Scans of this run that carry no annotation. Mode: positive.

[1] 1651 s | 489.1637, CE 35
m/z: 424.9245, RelativeIntensity: 1.000; m/z: 407.0008, RelativeIntensity: 0.538; m/z: 276.9124, RelativeIntensity: 0.490; m/z: 425.9430, RelativeIntensity: 0.464; m/z: 230.9977, RelativeIntensity: 0.412; m/z: 408.0536, RelativeIntensity: 0.345; m/z: 389.0761, RelativeIntensity: 0.286; m/z: 424.2547, RelativeIntensity: 0.239; m/z: 248.9320, RelativeIntensity: 0.192; m/z: 277.8914, RelativeIntensity: 0.161

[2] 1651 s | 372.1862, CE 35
m/z: 294.9272, RelativeIntensity: 1.000; m/z: 354.6823, RelativeIntensity: 0.607; m/z: 258.9544, RelativeIntensity: 0.250; m/z: 222.9599, RelativeIntensity: 0.238; m/z: 192.7807, RelativeIntensity: 0.065; m/z: 114.9345, RelativeIntensity: 0.053; m/z: 258.0791, RelativeIntensity: 0.043; m/z: 309.0822, RelativeIntensity: 0.043; m/z: 132.9139, RelativeIntensity: 0.039; m/z: 239.9299, RelativeIntensity: 0.025

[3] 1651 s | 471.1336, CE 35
m/z: 453.1873, RelativeIntensity: 1.000; m/z: 452.2299, RelativeIntensity: 0.719; m/z: 454.2196, RelativeIntensity: 0.211; m/z: 407.0619, RelativeIntensity: 0.146; m/z: 381.1528, RelativeIntensity: 0.146; m/z: 435.0085, RelativeIntensity: 0.107; m/z: 283.9970, RelativeIntensity: 0.097; m/z: 340.1039, RelativeIntensity: 0.081; m/z: 332.2099, RelativeIntensity: 0.070; m/z: 382.1344, RelativeIntensity: 0.064

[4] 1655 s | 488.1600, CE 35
m/z: 425.0110, RelativeIntensity: 1.000; m/z: 406.9080, RelativeIntensity: 0.967; m/z: 277.0412, RelativeIntensity: 0.632; m/z: 231.0663, RelativeIntensity: 0.497; m/z: 388.9732, RelativeIntensity: 0.497; m/z: 424.3859, RelativeIntensity: 0.297; m/z: 249.0473, RelativeIntensity: 0.210; m/z: 302.9255, RelativeIntensity: 0.168; m/z: 320.8529, RelativeIntensity: 0.095; m/z: 260.9756, RelativeIntensity: 0.068

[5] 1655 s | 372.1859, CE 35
m/z: 294.8934, RelativeIntensity: 1.000; m/z: 354.7565, RelativeIntensity: 0.542; m/z: 258.8125, RelativeIntensity: 0.261; m/z: 222.9209, RelativeIntensity: 0.251; m/z: 353.7583, RelativeIntensity: 0.084; m/z: 193.0453, RelativeIntensity: 0.058; m/z: 114.8852, RelativeIntensity: 0.052; m/z: 163.0169, RelativeIntensity: 0.028; m/z: 240.1067, RelativeIntensity: 0.027; m/z: 132.9711, RelativeIntensity: 0.021

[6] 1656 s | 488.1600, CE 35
m/z: 424.9013, RelativeIntensity: 1.000; m/z: 406.9913, RelativeIntensity: 0.561; m/z: 276.8708, RelativeIntensity: 0.481; m/z: 425.9032, RelativeIntensity: 0.367; m/z: 230.9461, RelativeIntensity: 0.312; m/z: 389.0091, RelativeIntensity: 0.245; m/z: 408.0253, RelativeIntensity: 0.237; m/z: 248.8338, RelativeIntensity: 0.190; m/z: 390.1305, RelativeIntensity: 0.139; m/z: 277.9469, RelativeIntensity: 0.127

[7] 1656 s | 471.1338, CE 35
m/z: 452.2881, RelativeIntensity: 1.000; m/z: 453.2345, RelativeIntensity: 0.973; m/z: 381.2174, RelativeIntensity: 0.371; m/z: 454.3463, RelativeIntensity: 0.256; m/z: 349.2823, RelativeIntensity: 0.210; m/z: 407.1902, RelativeIntensity: 0.183; m/z: 308.3725, RelativeIntensity: 0.114; m/z: 435.2527, RelativeIntensity: 0.102; m/z: 324.1378, RelativeIntensity: 0.098; m/z: 284.1748, RelativeIntensity: 0.095

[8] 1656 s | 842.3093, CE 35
m/z: 727.3530, RelativeIntensity: 1.000; m/z: 534.3226, RelativeIntensity: 0.819; m/z: 662.2836, RelativeIntensity: 0.626; m/z: 470.3925, RelativeIntensity: 0.618; m/z: 761.9891, RelativeIntensity: 0.587; m/z: 710.3378, RelativeIntensity: 0.560; m/z: 284.8677, RelativeIntensity: 0.555; m/z: 523.4847, RelativeIntensity: 0.530; m/z: 637.3737, RelativeIntensity: 0.457; m/z: 712.1968, RelativeIntensity: 0.429

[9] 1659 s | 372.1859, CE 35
m/z: 294.9142, RelativeIntensity: 1.000; m/z: 354.7229, RelativeIntensity: 0.564; m/z: 258.8684, RelativeIntensity: 0.253; m/z: 222.8580, RelativeIntensity: 0.245; m/z: 192.8379, RelativeIntensity: 0.069; m/z: 114.9190, RelativeIntensity: 0.058; m/z: 353.7538, RelativeIntensity: 0.033; m/z: 162.9579, RelativeIntensity: 0.030; m/z: 150.0933, RelativeIntensity: 0.025; m/z: 258.1624, RelativeIntensity: 0.023

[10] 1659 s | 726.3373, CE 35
m/z: 548.9332, RelativeIntensity: 1.000; m/z: 680.0920, RelativeIntensity: 0.683; m/z: 555.7023, RelativeIntensity: 0.661; m/z: 689.6935, RelativeIntensity: 0.453; m/z: 683.9343, RelativeIntensity: 0.381; m/z: 314.7659, RelativeIntensity: 0.338; m/z: 298.9492, RelativeIntensity: 0.219; m/z: 532.5595, RelativeIntensity: 0.218; m/z: 313.0554, RelativeIntensity: 0.205; m/z: 683.1012, RelativeIntensity: 0.185

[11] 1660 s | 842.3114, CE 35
m/z: 564.8887, RelativeIntensity: 1.000; m/z: 381.8747, RelativeIntensity: 0.779; m/z: 508.1163, RelativeIntensity: 0.663; m/z: 378.2646, RelativeIntensity: 0.529; m/z: 823.1595, RelativeIntensity: 0.499; m/z: 578.6371, RelativeIntensity: 0.463; m/z: 710.6644, RelativeIntensity: 0.458; m/z: 463.3904, RelativeIntensity: 0.458; m/z: 694.1488, RelativeIntensity: 0.410; m/z: 446.1021, RelativeIntensity: 0.407

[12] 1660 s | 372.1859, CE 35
m/z: 354.8977, RelativeIntensity: 1.000; m/z: 294.8831, RelativeIntensity: 0.402; m/z: 296.1080, RelativeIntensity: 0.247; m/z: 222.9297, RelativeIntensity: 0.171; m/z: 355.6721, RelativeIntensity: 0.141; m/z: 211.0998, RelativeIntensity: 0.129; m/z: 210.0838, RelativeIntensity: 0.123; m/z: 286.7685, RelativeIntensity: 0.118; m/z: 327.3746, RelativeIntensity: 0.101; m/z: 114.9677, RelativeIntensity: 0.068

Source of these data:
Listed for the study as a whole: Petroselinum crispum, blank sample
Instrument: LTQ-FT (Thermo Fisher Scientific)
This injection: cultivar: Paramount; treatment: cultivation shelf grown; organism: Petroselinum crispum
Project: LC-MS analysis of parsley
Repository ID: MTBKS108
